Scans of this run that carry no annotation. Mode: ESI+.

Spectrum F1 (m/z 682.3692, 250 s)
88.114 3
119.085 12
133.064 12
235.146 6
237.164 17
243.101 1
279.120 7
292.195 1
307.114 8
369.225 1
395.178 1
407.089 2
411.178 12
413.189 1
413.200 1
413.210 1
429.190 7
441.191 16
531.273 10
545.253 12
609.271 5
637.289 1
640.330 2
641.276 100
665.348 98

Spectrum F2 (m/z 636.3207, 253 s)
563.231 3
589.283 10
619.295 100
636.320 14

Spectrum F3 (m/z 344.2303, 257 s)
77.040 1
88.115 2
89.059 1
98.984 8
133.084 1
152.061 4
153.066 4
157.083 2
174.993 5
197.153 1
215.024 6
228.093 3
233.031 4
250.999 10
251.041 4
284.085 1
284.296 2
291.189 2
309.211 1
327.007 18
327.077 100
327.199 9
344.235 9

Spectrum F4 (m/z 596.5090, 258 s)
89.057 2
97.098 1
119.087 2
133.084 3
177.111 5
221.142 1
327.191 2
341.340 2
535.456 1
561.477 1
579.385 2
579.470 14
579.493 16
596.509 100

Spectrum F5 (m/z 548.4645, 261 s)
59.062 3
84.085 1
88.115 13
99.050 1
119.081 3
165.091 2
180.979 3
181.042 1
181.084 7
184.071 1
237.029 2
237.066 2
263.128 4
360.324 25
377.120 2
390.333 6
390.347 3
397.208 3
447.381 2
458.290 100
489.262 5
518.301 8
518.322 1
518.331 7
531.273 28
531.367 1
531.446 3
548.470 47

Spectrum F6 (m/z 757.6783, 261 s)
360.323 22
390.334 100
757.678 19

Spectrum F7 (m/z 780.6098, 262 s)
184.075 2
301.140 2
360.325 2
390.335 10
413.265 100
621.491 2
762.494 2
762.526 2
780.609 36

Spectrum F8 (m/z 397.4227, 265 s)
59.064 23
60.066 3
60.084 1
69.073 2
83.087 1
97.102 1
109.101 1
114.091 1
121.101 2
135.116 1
139.110 1
149.133 1
163.147 1
240.229 1
247.243 1
254.246 2
303.303 7
304.309 1
321.315 12
322.319 1
338.341 100
339.343 8

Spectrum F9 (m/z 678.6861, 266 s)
303.304 2
304.308 6
305.310 5
306.314 1
321.314 4
322.318 12
323.321 13
324.324 4
338.342 38
339.345 100
340.348 100
341.351 37
678.684 66

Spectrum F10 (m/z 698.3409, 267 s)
360.323 100
361.327 93
625.250 1

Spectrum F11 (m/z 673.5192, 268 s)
125.001 1
184.074 37
221.225 1
301.283 1
301.300 2
303.306 3
319.295 3
319.310 1
321.321 1
335.129 2
336.134 1
336.323 33
338.343 11
605.315 1
639.602 3
656.496 2
656.623 7
656.647 8
673.526 100

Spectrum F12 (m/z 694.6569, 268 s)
184.070 2
253.246 2
304.311 2
305.302 2
322.320 3
323.314 1
338.342 15
339.343 23
340.349 13
355.377 1
357.315 30
357.818 5
407.254 2
525.980 44
526.479 5
526.499 2
579.533 100
634.540 1
676.687 1
677.507 2
677.684 38
692.447 1
694.649 62

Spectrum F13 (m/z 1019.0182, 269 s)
343.348 4
344.349 100
680.684 2
681.683 96
1019.018 30

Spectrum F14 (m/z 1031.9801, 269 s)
357.315 15
525.983 70
526.484 4
579.526 1
579.549 5
692.433 3
694.378 3
694.648 100
694.728 1
695.152 5
863.316 82
863.808 2
863.846 3
1014.830 3
1014.876 1
1031.986 36

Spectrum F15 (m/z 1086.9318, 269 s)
376.292 5
412.264 28
749.458 1
749.599 100
1086.932 71

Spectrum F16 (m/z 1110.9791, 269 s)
376.288 4
436.309 72
771.165 1
773.644 100
1110.978 61

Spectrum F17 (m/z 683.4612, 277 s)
271.205 1
272.210 1
279.116 2
280.117 2
335.175 2
336.180 3
337.183 2
453.124 1
454.127 2
455.129 3
509.182 3
510.187 12
511.190 18
565.247 1
566.250 8
567.254 21
621.308 5
622.314 19
623.317 100
624.320 1
683.457 2

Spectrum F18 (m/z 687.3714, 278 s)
627.316 100
645.324 11
646.300 14
687.375 7

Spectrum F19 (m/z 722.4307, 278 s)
102.091 1
102.129 21
335.176 2
433.154 2
453.119 2
509.184 8
565.245 7
621.308 100

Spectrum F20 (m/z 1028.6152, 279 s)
335.175 1
391.282 2
509.183 5
565.244 8
621.308 100
638.332 37
1028.611 14

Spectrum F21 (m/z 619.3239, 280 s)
81.070 5
431.135 6
431.157 22
477.429 23
478.440 100

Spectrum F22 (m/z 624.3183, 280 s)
216.147 1
217.145 1
223.051 2
224.054 2
225.056 1
226.063 1
271.207 1
272.209 1
273.209 1
274.215 1
279.112 1
280.116 2
281.120 2
282.122 1
335.176 1
336.177 2
337.183 2
338.184 1
399.067 1
435.157 1
436.165 1
454.130 2
455.130 3
456.128 3
510.187 2
511.187 10
512.192 16
566.246 1
567.254 4
568.258 13
624.318 100

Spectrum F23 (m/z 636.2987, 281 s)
184.072 38
337.155 14
494.418 5
495.441 3
619.296 100
621.306 42
621.324 11
636.294 54

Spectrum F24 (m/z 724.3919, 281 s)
102.095 1
102.128 17
103.089 2
103.132 5
104.072 2
104.134 1
184.072 3
336.177 1
510.176 4
511.185 5
565.249 3
566.242 4
567.232 1
567.261 4
621.307 10
622.308 34
623.316 100
683.228 18

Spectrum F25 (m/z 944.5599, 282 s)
324.197 1
324.326 3
339.289 1
601.516 100
621.312 2
927.531 67

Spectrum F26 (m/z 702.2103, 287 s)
184.073 62
207.034 3
223.064 11
266.999 6
281.052 10
297.082 8
315.094 2
339.026 1
341.020 17
355.069 38
371.102 43
429.091 31
445.123 29
463.128 3
503.119 2
519.139 3
643.293 6
644.302 11
651.174 2
667.176 11
685.195 3
702.215 100

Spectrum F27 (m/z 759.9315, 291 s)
138.055 15
167.031 7
168.067 13
179.031 4
184.076 9
186.081 10
196.064 3
197.044 6
204.086 26
214.070 3
215.059 3
256.073 3
264.269 27
274.091 81
282.282 6
292.103 64
310.115 4
366.141 47
454.156 25
502.500 22
520.509 64
524.347 4
528.193 4
533.353 6
538.509 4
538.521 9
601.489 8
605.382 15
614.373 17
614.403 7
657.234 36
682.560 22
700.557 6
719.290 5
750.923 4
759.929 100

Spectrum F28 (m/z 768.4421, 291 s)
132.136 3
138.055 7
167.033 5
168.065 8
179.033 2
184.074 4
186.077 4
197.043 4
204.087 22
215.055 2
232.081 3
256.080 3
264.268 20
274.092 68
292.103 46
366.139 47
454.153 23
490.500 3
502.496 11
504.511 2
520.510 67
521.514 2
524.340 2
524.364 2
528.190 6
538.517 9
605.374 7
614.380 24
657.230 38
682.552 12
682.582 5
700.572 7
709.437 3
709.471 3
750.431 2
759.931 100

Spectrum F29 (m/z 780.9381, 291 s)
59.065 12
168.074 2
178.041 2
179.032 20
184.070 42
186.072 6
204.084 28
222.082 14
238.064 6
264.267 28
264.285 7
265.269 2
298.095 5
316.094 59
334.110 37
341.120 13
362.331 3
366.124 18
366.144 47
478.161 30
496.165 51
502.489 21
520.506 100
537.337 6
605.367 7
614.375 23
650.465 4
682.560 4
699.234 42
699.264 46
721.292 4
722.520 11
762.509 8
763.415 19
780.934 81

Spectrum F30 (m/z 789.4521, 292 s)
168.065 2
179.035 1
184.074 2
186.078 1
204.089 3
264.267 2
311.257 12
312.262 11
316.101 11
334.114 9
335.257 13
336.262 13
337.274 95
338.276 100
339.290 14
340.292 13
363.290 12
364.290 15
366.138 6
496.163 6
502.492 1
520.507 11
538.517 3
553.347 1
600.504 6
682.547 2
682.578 1
699.228 3
699.254 6
702.483 1
702.511 5
736.500 8
754.507 28
771.531 3
772.518 71
780.938 19

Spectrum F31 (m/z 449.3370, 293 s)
59.064 45
119.083 1
139.073 1
153.086 1
239.160 1
368.345 1
403.380 1
431.386 4
432.313 1
449.337 100

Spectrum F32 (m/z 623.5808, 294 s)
59.066 7
74.096 1
173.135 1
210.195 1
227.211 1
228.203 1
271.209 1
286.250 14
396.394 1
503.304 1
510.185 4
511.192 7
537.234 2
547.520 13
566.236 3
567.254 7
605.559 1
621.611 2
623.583 100

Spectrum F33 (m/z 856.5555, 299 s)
59.067 1
184.068 1
283.019 2
408.252 1
466.471 1
613.479 1
653.536 3
653.552 1
653.569 1
671.497 3
671.522 1
671.575 2
698.531 3
739.401 1
774.509 2
774.545 1
796.373 1
796.431 1
796.476 4
796.510 1
798.488 2
798.519 3
798.545 4
825.447 1
838.544 3
838.568 4
839.438 1
839.477 1
839.560 1
856.558 100

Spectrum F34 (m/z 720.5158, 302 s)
100.113 3
101.116 1
124.999 1
184.074 17
185.076 1
205.082 1
219.173 1
220.180 2
313.143 1
330.170 1
391.277 1
391.295 2
468.313 6
496.347 3
579.545 1
617.387 2
617.402 1
621.323 1
638.450 1
662.510 30
703.455 3
720.512 100

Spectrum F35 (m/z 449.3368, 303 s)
59.064 52
121.103 1
170.094 1
193.117 1
297.276 1
350.340 2
431.367 1
431.387 4
449.337 100

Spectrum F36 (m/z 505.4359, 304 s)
59.063 23
115.088 1
189.133 1
217.121 1
231.141 1
245.160 1
422.213 1
427.363 7
447.394 3
487.376 11
488.340 1
505.434 100

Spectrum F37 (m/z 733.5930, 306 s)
184.072 44
219.179 2
286.247 2
414.291 2
548.468 4
548.488 2
592.512 9
641.408 5
675.541 100
678.502 9
679.513 2
698.579 3
700.461 3
700.480 3
702.496 4
733.587 76

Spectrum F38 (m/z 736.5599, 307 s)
184.073 17
678.505 100
736.558 20

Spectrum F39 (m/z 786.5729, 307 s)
184.073 15
597.491 2
627.530 1
642.414 3
645.554 2
701.491 12
728.521 100
742.485 1
768.582 1
786.580 71

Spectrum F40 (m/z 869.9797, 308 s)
168.062 15
184.069 7
204.080 2
204.093 9
366.132 16
366.149 23
512.207 37
517.421 12
520.490 9
520.510 18
700.481 48
701.472 46
724.503 11
796.955 11
809.473 15
811.570 8
834.568 35
844.604 43
847.957 23
851.592 16
869.978 100

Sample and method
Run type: pooled QC
Study: Metabolomics Workbench ST000819 - GNPS - Looking for changes in lipid levels with knock out of ACADM (shACADM) (part II)
MassIVE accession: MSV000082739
